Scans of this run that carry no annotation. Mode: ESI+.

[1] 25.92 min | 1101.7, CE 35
* 339.2|6
* 357.1|2
* 372.1|2
* 391.2|2
* 485.3|14
* 486.3|7
* 504.2|5
* 514.2|3
* 536.2|3
* 607.3|11
* 608.2|2
* 632.4|5
* 647.2|18
* 648.2|6
* 665.3|100
* 666.3|29
* 745.1|5
* 834.3|2
* 859.4|4
* 891.4|4
* 892.3|14
* 893.3|4
* 970.4|2
* 988.5|3
* 1043.4|29
* 1044.5|8
* 1083.5|24
* 1084.7|11

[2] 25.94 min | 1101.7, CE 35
* 339.2|5
* 391.2|3
* 485.3|13
* 486.3|12
* 504.2|5
* 514.3|3
* 536.3|3
* 607.3|7
* 608.3|3
* 632.2|4
* 647.3|24
* 648.3|7
* 665.2|100
* 666.2|36
* 833.6|2
* 834.4|3
* 859.4|4
* 875.3|3
* 891.6|6
* 892.4|13
* 893.4|5
* 970.6|2
* 988.4|2
* 1043.4|34
* 1044.5|11
* 1083.5|23
* 1084.6|9

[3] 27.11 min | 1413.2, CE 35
* 1008.5|20
* 1088.4|26
* 1106.6|32
* 1175.5|27
* 1177.1|14
* 1189.3|27
* 1210.7|27
* 1254.4|47
* 1265.2|35
* 1297.5|15
* 1308.2|21
* 1321.1|17
* 1322.4|17
* 1327.5|37
* 1346.3|38
* 1348.6|40
* 1356.2|40
* 1359.7|34
* 1360.6|52
* 1362.1|49
* 1365.3|11
* 1366.0|16
* 1374.8|60
* 1375.7|52
* 1376.6|75
* 1383.3|13
* 1388.8|100
* 1391.7|54

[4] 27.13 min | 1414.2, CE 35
* 846.1|8
* 1081.5|28
* 1096.5|33
* 1124.8|30
* 1157.4|8
* 1220.1|14
* 1254.4|17
* 1308.6|74
* 1315.2|9
* 1317.2|10
* 1330.6|5
* 1337.4|17
* 1339.1|6
* 1355.0|24
* 1360.2|20
* 1361.1|51
* 1363.3|12
* 1364.6|100
* 1365.4|16
* 1366.9|7
* 1372.6|66
* 1373.5|28
* 1375.6|89
* 1385.5|24
* 1387.2|18
* 1393.2|10
* 1394.6|30

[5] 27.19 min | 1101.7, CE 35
* 339.2|4
* 357.3|2
* 391.3|4
* 485.3|13
* 486.3|9
* 504.3|3
* 514.2|3
* 536.1|3
* 607.3|9
* 608.2|4
* 632.2|6
* 647.3|20
* 648.3|6
* 665.3|100
* 666.4|27
* 745.2|3
* 834.3|4
* 859.5|4
* 891.3|5
* 892.3|16
* 970.5|2
* 988.5|3
* 1043.4|36
* 1044.5|9
* 1083.5|26
* 1084.7|10

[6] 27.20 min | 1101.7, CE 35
* 339.2|7
* 391.3|3
* 485.3|14
* 486.3|9
* 504.2|3
* 536.3|2
* 598.3|3
* 607.3|10
* 608.3|2
* 632.2|3
* 647.3|22
* 648.4|6
* 665.3|100
* 666.3|26
* 745.4|4
* 859.3|4
* 891.5|5
* 892.3|14
* 893.4|3
* 970.4|2
* 1043.4|34
* 1044.6|10
* 1083.6|24
* 1084.6|11

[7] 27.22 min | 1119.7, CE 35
* 1101.4|100
* 1102.4|2

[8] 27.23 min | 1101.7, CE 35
* 339.2|5
* 391.4|3
* 485.3|16
* 486.3|10
* 487.4|2
* 504.2|4
* 536.2|3
* 598.3|3
* 607.2|11
* 608.2|3
* 632.2|3
* 647.2|19
* 648.3|8
* 665.3|100
* 666.3|28
* 745.4|4
* 746.3|2
* 834.3|4
* 859.4|4
* 891.3|6
* 892.4|11
* 989.5|3
* 1043.4|30
* 1044.7|7
* 1073.7|2
* 1083.6|22
* 1084.6|12

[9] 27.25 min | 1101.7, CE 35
* 339.3|7
* 391.3|3
* 485.2|11
* 486.2|9
* 487.2|3
* 504.3|4
* 514.2|4
* 536.2|2
* 607.3|10
* 608.3|3
* 632.3|4
* 647.2|26
* 648.4|5
* 665.3|100
* 666.2|29
* 745.3|7
* 746.3|2
* 834.3|8
* 859.4|4
* 875.4|3
* 891.4|6
* 892.4|17
* 970.4|4
* 989.5|3
* 1043.4|38
* 1044.7|7
* 1083.5|29
* 1084.7|11

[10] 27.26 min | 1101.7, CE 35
* 339.3|5
* 391.4|3
* 485.3|13
* 486.3|11
* 504.4|4
* 514.3|3
* 536.3|3
* 607.3|9
* 608.4|2
* 619.4|2
* 632.3|5
* 637.3|2
* 647.3|22
* 648.4|9
* 665.3|100
* 666.4|28
* 745.4|2
* 834.5|4
* 891.5|5
* 892.4|10
* 893.5|3
* 970.5|3
* 971.3|2
* 1043.4|39
* 1044.5|8
* 1083.6|22
* 1084.7|11

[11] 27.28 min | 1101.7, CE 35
* 339.1|7
* 391.4|3
* 485.3|11
* 486.3|10
* 504.1|4
* 514.2|3
* 536.3|2
* 598.4|3
* 607.3|9
* 608.4|2
* 632.3|4
* 647.3|21
* 648.4|6
* 665.2|100
* 666.2|28
* 746.3|2
* 834.4|4
* 859.3|4
* 891.7|9
* 892.4|8
* 893.4|3
* 970.5|3
* 971.6|4
* 988.5|3
* 1043.4|33
* 1044.6|8
* 1083.5|22
* 1084.6|14

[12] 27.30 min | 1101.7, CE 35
* 339.1|4
* 357.2|2
* 372.3|2
* 485.2|15
* 486.2|8
* 504.3|4
* 514.3|3
* 536.3|2
* 607.2|8
* 608.4|2
* 632.4|4
* 647.2|21
* 648.2|8
* 665.2|100
* 666.2|28
* 745.3|2
* 834.3|4
* 859.3|4
* 874.4|3
* 875.2|2
* 891.6|5
* 892.3|15
* 970.4|2
* 988.3|3
* 1043.3|27
* 1044.4|9
* 1083.5|22
* 1084.6|16

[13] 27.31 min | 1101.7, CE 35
* 339.1|7
* 357.3|2
* 391.2|3
* 485.4|13
* 486.2|8
* 487.3|3
* 504.3|4
* 514.3|3
* 536.4|2
* 598.4|2
* 607.4|6
* 619.5|2
* 632.3|5
* 647.3|23
* 648.4|7
* 665.2|100
* 666.3|27
* 745.3|4
* 834.4|5
* 891.6|5
* 892.3|10
* 893.3|2
* 970.6|3
* 988.6|4
* 1043.3|32
* 1044.4|9
* 1083.6|17
* 1084.5|12

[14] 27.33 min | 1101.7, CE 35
* 339.2|8
* 357.2|2
* 372.2|2
* 392.2|2
* 485.3|14
* 486.2|11
* 504.2|4
* 514.3|3
* 536.3|2
* 607.4|7
* 608.4|3
* 632.3|4
* 647.2|20
* 648.3|8
* 665.2|100
* 666.4|28
* 745.3|4
* 834.2|3
* 859.3|4
* 891.4|5
* 892.4|14
* 893.3|4
* 988.6|3
* 1043.4|35
* 1044.5|8
* 1083.5|24
* 1084.6|13

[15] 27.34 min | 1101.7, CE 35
* 339.3|6
* 391.2|3
* 485.2|12
* 486.3|9
* 487.4|3
* 504.3|6
* 514.2|3
* 536.2|3
* 598.3|3
* 607.1|11
* 632.4|4
* 647.3|22
* 648.3|10
* 665.2|100
* 666.2|28
* 834.4|4
* 859.3|5
* 875.4|2
* 891.3|5
* 892.4|19
* 893.4|4
* 988.5|4
* 989.8|3
* 1043.4|31
* 1044.4|10
* 1083.0|3
* 1083.6|26
* 1084.7|7

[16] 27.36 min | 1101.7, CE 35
* 339.3|5
* 372.3|3
* 485.2|12
* 486.2|9
* 504.2|4
* 514.2|3
* 536.3|2
* 607.3|10
* 608.3|2
* 632.4|4
* 647.3|25
* 648.3|7
* 665.2|100
* 666.2|22
* 745.4|3
* 834.3|4
* 859.4|4
* 873.6|2
* 891.3|4
* 892.3|15
* 893.3|3
* 970.4|2
* 971.5|2
* 988.5|2
* 1043.4|31
* 1044.4|5
* 1083.6|20
* 1084.6|14

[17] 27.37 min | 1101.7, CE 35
* 339.2|5
* 485.3|11
* 486.2|11
* 504.3|3
* 514.3|3
* 536.1|3
* 598.3|2
* 607.3|8
* 632.3|4
* 647.2|24
* 648.4|7
* 665.3|100
* 666.3|27
* 745.3|3
* 834.3|4
* 859.5|4
* 891.3|5
* 892.4|12
* 893.4|2
* 970.5|2
* 988.4|2
* 1043.4|33
* 1044.5|10
* 1073.3|3
* 1083.6|23
* 1084.7|14

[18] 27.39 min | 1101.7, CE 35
* 339.2|4
* 357.3|2
* 485.2|12
* 486.2|11
* 504.3|3
* 536.3|3
* 598.3|2
* 607.3|10
* 608.3|3
* 632.3|5
* 647.3|25
* 648.3|7
* 665.2|100
* 666.3|28
* 745.4|3
* 834.4|3
* 859.3|4
* 891.4|4
* 892.3|15
* 893.3|3
* 971.5|3
* 988.5|2
* 1043.4|35
* 1044.5|9
* 1083.5|27
* 1084.5|13

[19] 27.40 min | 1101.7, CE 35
* 339.3|4
* 485.3|10
* 486.3|8
* 504.2|3
* 514.3|2
* 536.2|2
* 598.4|3
* 607.3|9
* 608.3|3
* 619.3|2
* 632.4|5
* 647.2|21
* 648.3|6
* 665.3|100
* 666.4|31
* 745.4|3
* 834.4|4
* 859.4|2
* 891.5|4
* 892.3|7
* 893.2|6
* 970.5|3
* 988.7|3
* 1043.4|26
* 1044.3|8
* 1083.5|22
* 1084.6|13

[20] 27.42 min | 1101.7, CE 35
* 339.2|8
* 391.2|3
* 456.2|2
* 485.3|11
* 486.2|12
* 504.2|4
* 536.2|3
* 607.4|9
* 608.4|3
* 632.4|2
* 647.3|16
* 648.3|7
* 665.2|100
* 666.4|26
* 745.4|4
* 834.3|4
* 859.3|3
* 891.5|6
* 892.4|13
* 893.5|3
* 1043.4|28
* 1044.5|7
* 1083.5|25
* 1084.7|13

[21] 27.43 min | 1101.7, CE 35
* 339.2|5
* 372.3|3
* 391.3|3
* 485.4|14
* 486.3|7
* 487.5|2
* 504.3|3
* 514.2|3
* 536.0|3
* 579.1|2
* 607.2|10
* 608.2|3
* 632.2|5
* 647.3|23
* 648.4|5
* 665.3|100
* 666.4|18
* 745.3|4
* 834.3|4
* 859.4|3
* 892.3|13
* 893.3|3
* 1043.3|34
* 1044.4|8
* 1083.6|19
* 1084.5|11

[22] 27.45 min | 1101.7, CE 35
* 339.2|5
* 372.3|2
* 485.3|14
* 486.3|11
* 504.3|4
* 514.4|3
* 536.1|4
* 607.2|8
* 632.3|6
* 647.2|20
* 648.2|7
* 665.3|100
* 666.3|25
* 745.2|4
* 746.3|2
* 834.4|4
* 874.5|3
* 891.3|5
* 892.4|14
* 988.5|3
* 1043.4|35
* 1044.5|8
* 1083.5|23
* 1084.6|13

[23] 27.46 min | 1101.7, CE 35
* 339.1|5
* 391.4|2
* 485.3|11
* 486.2|9
* 487.3|2
* 504.3|4
* 536.4|3
* 598.3|3
* 607.3|11
* 608.4|3
* 632.4|6
* 637.3|2
* 647.3|19
* 648.3|8
* 665.3|100
* 666.3|24
* 745.4|2
* 834.4|3
* 859.3|4
* 891.6|4
* 892.4|11
* 970.3|2
* 971.5|3
* 1043.4|24
* 1044.5|8
* 1083.6|23
* 1084.6|10

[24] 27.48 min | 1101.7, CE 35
* 339.2|5
* 357.2|4
* 391.3|5
* 485.2|13
* 486.2|14
* 504.2|4
* 535.9|2
* 598.3|3
* 607.3|12
* 608.5|3
* 632.3|4
* 647.3|16
* 648.4|9
* 665.3|100
* 666.2|27
* 745.3|2
* 834.5|5
* 859.5|3
* 874.4|2
* 891.5|6
* 892.3|15
* 893.5|5
* 970.5|3
* 988.5|4
* 1043.4|43
* 1044.5|10
* 1083.5|26
* 1084.7|14

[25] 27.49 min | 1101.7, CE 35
* 339.2|6
* 391.3|3
* 485.3|11
* 486.2|10
* 504.2|4
* 514.3|4
* 536.3|3
* 598.4|2
* 607.3|10
* 608.5|3
* 632.3|5
* 647.3|25
* 648.3|7
* 665.3|100
* 666.3|26
* 745.4|3
* 833.7|3
* 834.4|4
* 859.5|3
* 891.3|5
* 892.3|15
* 893.5|3
* 988.5|4
* 1043.4|40
* 1044.6|5
* 1073.7|2
* 1083.6|25
* 1084.7|10

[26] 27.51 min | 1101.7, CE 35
* 339.2|4
* 391.3|3
* 485.3|14
* 486.2|9
* 504.1|6
* 514.3|3
* 536.2|4
* 607.4|6
* 608.4|3
* 632.5|2
* 647.3|19
* 648.4|8
* 665.3|100
* 666.3|30
* 745.3|5
* 746.4|2
* 833.4|2
* 834.3|3
* 859.4|3
* 891.5|6
* 892.4|11
* 893.5|5
* 970.3|3
* 988.6|3
* 1043.6|35
* 1044.7|5
* 1083.5|19
* 1084.7|12

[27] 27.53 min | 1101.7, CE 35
* 339.1|4
* 391.1|2
* 485.3|11
* 486.2|9
* 504.3|4
* 514.3|2
* 536.3|3
* 607.2|9
* 608.3|2
* 632.3|6
* 647.2|20
* 648.2|9
* 665.3|100
* 666.3|25
* 745.3|3
* 834.2|6
* 859.3|5
* 874.5|3
* 891.5|6
* 892.4|13
* 893.3|4
* 970.6|2
* 988.6|3
* 1043.4|39
* 1044.5|9
* 1079.4|2
* 1083.6|25
* 1084.7|9

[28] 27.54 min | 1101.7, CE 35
* 339.2|4
* 357.4|3
* 391.2|2
* 485.3|12
* 486.2|10
* 504.3|4
* 514.2|2
* 536.1|2
* 598.3|3
* 607.4|9
* 632.3|4
* 647.3|22
* 648.3|10
* 665.3|100
* 666.2|25
* 745.4|3
* 834.1|5
* 859.4|3
* 891.4|5
* 892.4|13
* 893.5|2
* 970.7|3
* 1043.4|34
* 1044.5|8
* 1073.6|2
* 1074.4|2
* 1083.6|22
* 1084.7|8

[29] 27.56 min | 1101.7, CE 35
* 339.2|5
* 391.2|2
* 485.3|13
* 486.2|10
* 504.3|4
* 514.2|3
* 536.3|3
* 598.2|3
* 607.4|9
* 608.3|3
* 632.3|3
* 637.3|3
* 647.2|21
* 648.3|8
* 665.3|100
* 666.4|29
* 745.5|4
* 834.4|5
* 859.3|5
* 891.4|7
* 892.3|13
* 971.4|3
* 988.5|2
* 1043.4|32
* 1044.6|9
* 1073.5|5
* 1083.6|20
* 1084.7|11

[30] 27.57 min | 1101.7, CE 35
* 339.2|5
* 357.1|3
* 391.3|2
* 485.2|13
* 486.3|13
* 504.2|4
* 514.3|4
* 536.3|2
* 598.4|3
* 607.3|12
* 632.2|5
* 633.3|2
* 647.2|23
* 648.3|9
* 665.3|100
* 666.4|26
* 745.4|4
* 833.3|2
* 834.2|5
* 874.7|3
* 891.8|7
* 892.5|13
* 893.5|3
* 970.3|3
* 1043.4|34
* 1044.5|8
* 1083.6|23
* 1084.7|20

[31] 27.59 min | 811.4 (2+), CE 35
* 308.2|2
* 538.3|3
* 665.7|6
* 666.4|6
* 679.7|28
* 680.5|22
* 681.5|5
* 722.6|12
* 723.7|3
* 727.5|3
* 736.6|100
* 737.5|17
* 788.1|15
* 789.1|6
* 793.3|6
* 794.1|3
* 801.8|7
* 802.5|3
* 994.5|3
* 1065.5|9
* 1066.5|4
* 1164.5|14
* 1165.5|7
* 1166.5|3
* 1221.5|6
* 1222.5|3
* 1223.6|2

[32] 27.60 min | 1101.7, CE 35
* 339.2|8
* 391.2|3
* 485.2|14
* 486.2|12
* 504.2|5
* 536.2|4
* 607.4|9
* 608.4|3
* 632.3|5
* 647.2|20
* 648.2|6
* 665.2|100
* 666.2|29
* 745.2|5
* 834.5|4
* 859.4|3
* 874.5|2
* 891.5|3
* 892.4|12
* 893.5|2
* 988.5|4
* 1043.3|41
* 1044.5|6
* 1083.6|27
* 1084.6|10

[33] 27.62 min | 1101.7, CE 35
* 339.2|6
* 391.2|2
* 485.3|13
* 486.3|8
* 504.3|4
* 514.2|3
* 536.2|3
* 598.3|2
* 607.4|11
* 608.4|3
* 632.3|6
* 647.3|20
* 648.2|9
* 665.3|100
* 666.2|35
* 745.4|2
* 746.4|2
* 834.3|6
* 859.3|4
* 874.6|3
* 891.3|6
* 892.4|15
* 970.4|2
* 988.6|3
* 1043.4|38
* 1044.5|9
* 1083.6|22
* 1084.7|10

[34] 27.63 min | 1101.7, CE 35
* 339.1|4
* 391.3|3
* 485.3|14
* 486.2|8
* 504.3|4
* 514.2|4
* 536.3|4
* 598.3|4
* 607.3|11
* 608.4|3
* 632.2|4
* 647.3|20
* 648.4|7
* 665.3|100
* 666.3|29
* 745.4|3
* 833.2|2
* 834.3|5
* 859.4|3
* 891.3|5
* 892.4|14
* 970.4|3
* 971.6|4
* 988.6|3
* 1043.4|35
* 1044.4|7
* 1083.6|28
* 1084.6|14

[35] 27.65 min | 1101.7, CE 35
* 339.2|9
* 357.1|3
* 391.3|3
* 485.3|17
* 486.3|9
* 504.1|4
* 514.4|3
* 598.4|3
* 607.3|9
* 608.2|2
* 632.3|3
* 647.3|20
* 648.4|7
* 665.2|100
* 666.3|31
* 745.4|3
* 746.4|2
* 834.3|4
* 859.4|3
* 875.4|2
* 891.4|6
* 892.4|13
* 893.4|4
* 988.5|2
* 1043.4|33
* 1044.4|10
* 1083.6|23
* 1084.7|17

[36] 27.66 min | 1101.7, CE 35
* 339.2|8
* 485.3|9
* 486.2|11
* 504.2|3
* 514.2|3
* 536.2|4
* 598.3|3
* 607.2|8
* 608.2|2
* 632.2|3
* 647.2|22
* 648.2|8
* 665.3|100
* 666.4|29
* 745.3|4
* 746.3|2
* 834.5|3
* 859.5|3
* 874.1|2
* 891.5|4
* 892.4|11
* 893.3|2
* 971.4|2
* 988.6|3
* 1043.3|26
* 1044.5|11
* 1083.5|18
* 1084.5|15

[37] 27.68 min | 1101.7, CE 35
* 339.2|5
* 485.2|12
* 486.2|9
* 504.2|4
* 514.1|4
* 607.3|7
* 608.4|2
* 632.3|3
* 647.2|21
* 648.3|6
* 665.2|100
* 666.3|23
* 745.3|3
* 746.2|2
* 834.4|5
* 859.4|2
* 891.4|4
* 892.4|11
* 893.5|3
* 989.5|2
* 1043.4|26
* 1044.4|7
* 1083.5|23
* 1084.6|12

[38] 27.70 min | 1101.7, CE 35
* 339.3|6
* 391.4|3
* 485.2|15
* 486.3|8
* 487.2|3
* 504.2|6
* 514.2|4
* 536.2|3
* 598.4|4
* 607.3|10
* 632.2|3
* 637.4|3
* 647.3|27
* 648.2|8
* 665.2|100
* 666.3|26
* 745.2|3
* 833.5|2
* 834.4|4
* 859.5|3
* 891.6|6
* 892.5|15
* 893.6|3
* 970.6|2
* 1043.3|34
* 1044.5|7
* 1083.6|19
* 1084.6|11

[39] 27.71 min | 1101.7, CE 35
* 339.2|4
* 391.1|2
* 485.2|11
* 486.2|10
* 504.2|5
* 514.3|2
* 598.3|3
* 607.3|7
* 632.4|4
* 647.3|21
* 648.4|8
* 665.2|100
* 666.3|24
* 745.3|3
* 834.5|3
* 859.4|4
* 891.4|5
* 892.4|9
* 971.5|2
* 1043.4|31
* 1044.5|10
* 1074.5|2
* 1083.5|18
* 1084.7|10

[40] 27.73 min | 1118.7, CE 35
* 609.3|2
* 831.3|2
* 892.5|2
* 1007.0|4
* 1043.4|3
* 1051.0|3
* 1080.6|3
* 1083.1|2
* 1087.2|3
* 1099.4|5
* 1100.9|31
* 1101.5|100

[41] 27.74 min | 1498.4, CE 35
* 1324.8|12
* 1336.3|37
* 1375.4|100
* 1401.9|28
* 1417.5|53
* 1421.4|46
* 1430.5|31
* 1432.5|8
* 1434.3|16
* 1446.4|44
* 1447.2|20
* 1450.9|23
* 1451.7|31
* 1461.1|73
* 1480.1|43

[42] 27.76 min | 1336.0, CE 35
* 609.4|24
* 954.8|34
* 958.9|87
* 982.6|13
* 1011.7|75
* 1030.6|60
* 1041.5|43
* 1081.7|49
* 1082.9|23
* 1164.4|34
* 1188.7|87
* 1196.2|12
* 1202.3|56
* 1217.7|11
* 1222.4|19
* 1237.3|26
* 1260.4|43
* 1267.3|70
* 1276.6|32
* 1278.6|17
* 1281.3|49
* 1287.8|84
* 1288.8|76
* 1296.4|99
* 1299.7|68
* 1302.2|68
* 1315.7|100

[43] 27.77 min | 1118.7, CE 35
* 1093.7|2
* 1099.4|3
* 1100.6|4
* 1101.5|100

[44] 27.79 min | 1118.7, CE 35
* 665.1|2
* 867.4|2
* 877.5|3
* 1010.4|2
* 1069.6|3
* 1094.0|2
* 1099.2|3
* 1101.0|36
* 1101.6|100

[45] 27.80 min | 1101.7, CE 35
* 339.1|5
* 485.4|9
* 486.3|7
* 487.4|2
* 504.1|3
* 536.1|3
* 607.3|10
* 608.3|4
* 632.3|3
* 633.2|2
* 647.3|16
* 648.4|6
* 665.3|100
* 666.3|36
* 667.3|4
* 745.3|3
* 834.3|4
* 859.3|4
* 875.5|3
* 891.4|4
* 892.4|15
* 893.4|3
* 1043.4|28
* 1044.4|17
* 1045.5|2
* 1083.6|20
* 1084.6|12
* 1085.7|4

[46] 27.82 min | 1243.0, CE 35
* 610.4|31
* 746.5|29
* 861.0|18
* 862.8|17
* 1007.0|23
* 1026.7|23
* 1087.8|16
* 1089.2|18
* 1099.1|25
* 1123.3|27
* 1143.8|88
* 1145.8|29
* 1150.8|44
* 1152.7|31
* 1159.7|32
* 1165.5|24
* 1169.0|77
* 1182.6|22
* 1185.8|59
* 1190.7|20
* 1192.0|21
* 1195.2|38
* 1196.3|43
* 1197.4|27
* 1203.6|31
* 1220.1|35
* 1222.0|28
* 1222.9|100

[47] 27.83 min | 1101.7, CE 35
* 339.1|6
* 357.3|3
* 485.3|12
* 486.2|11
* 504.3|4
* 536.3|4
* 598.3|4
* 607.3|8
* 608.3|3
* 632.4|6
* 647.3|27
* 648.3|6
* 665.2|100
* 666.2|27
* 745.2|3
* 834.2|5
* 859.3|3
* 874.4|4
* 891.5|6
* 892.4|17
* 893.5|4
* 971.3|2
* 988.6|3
* 1043.4|41
* 1044.5|10
* 1073.4|2
* 1083.6|24
* 1084.5|13

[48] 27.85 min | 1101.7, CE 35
* 339.3|4
* 357.2|3
* 391.4|4
* 485.3|14
* 486.2|8
* 504.2|4
* 514.2|4
* 536.2|2
* 607.2|13
* 608.3|3
* 632.3|5
* 647.3|29
* 648.4|8
* 665.3|100
* 666.3|27
* 745.4|4
* 834.3|5
* 859.4|6
* 891.3|7
* 892.3|16
* 893.5|4
* 970.3|4
* 1043.3|36
* 1044.4|9
* 1083.5|23
* 1084.6|14

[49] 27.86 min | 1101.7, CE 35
* 339.3|5
* 391.4|2
* 485.3|12
* 486.3|10
* 504.3|5
* 514.3|3
* 536.3|4
* 598.3|2
* 607.3|7
* 608.3|2
* 632.4|3
* 647.3|17
* 648.3|5
* 665.3|100
* 666.4|26
* 745.4|2
* 834.3|5
* 875.5|2
* 891.2|5
* 892.4|15
* 893.4|4
* 970.4|2
* 988.4|3
* 1043.3|33
* 1044.5|8
* 1083.6|21
* 1084.7|12

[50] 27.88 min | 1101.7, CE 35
* 339.2|5
* 485.2|10
* 486.2|9
* 504.3|4
* 598.3|2
* 607.4|8
* 608.4|2
* 632.4|4
* 647.2|23
* 648.2|7
* 665.2|100
* 666.4|23
* 834.4|3
* 859.4|4
* 874.5|3
* 891.7|10
* 892.4|10
* 893.3|3
* 971.5|2
* 988.6|2
* 1043.5|31
* 1044.4|11
* 1073.0|2
* 1083.5|18
* 1084.6|11

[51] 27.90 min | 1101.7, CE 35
* 339.2|4
* 357.2|2
* 391.2|3
* 485.4|16
* 486.2|6
* 487.4|3
* 504.3|5
* 536.3|3
* 607.2|11
* 608.4|3
* 632.2|4
* 647.3|17
* 648.2|9
* 665.3|100
* 666.4|35
* 745.4|3
* 746.4|2
* 834.5|7
* 859.4|4
* 874.4|3
* 891.6|7
* 892.4|13
* 893.5|3
* 970.3|3
* 1043.4|35
* 1044.6|8
* 1083.6|17
* 1084.7|15

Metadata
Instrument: LTQ-FT (Thermo Fisher Scientific)
This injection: a blank or control run
Data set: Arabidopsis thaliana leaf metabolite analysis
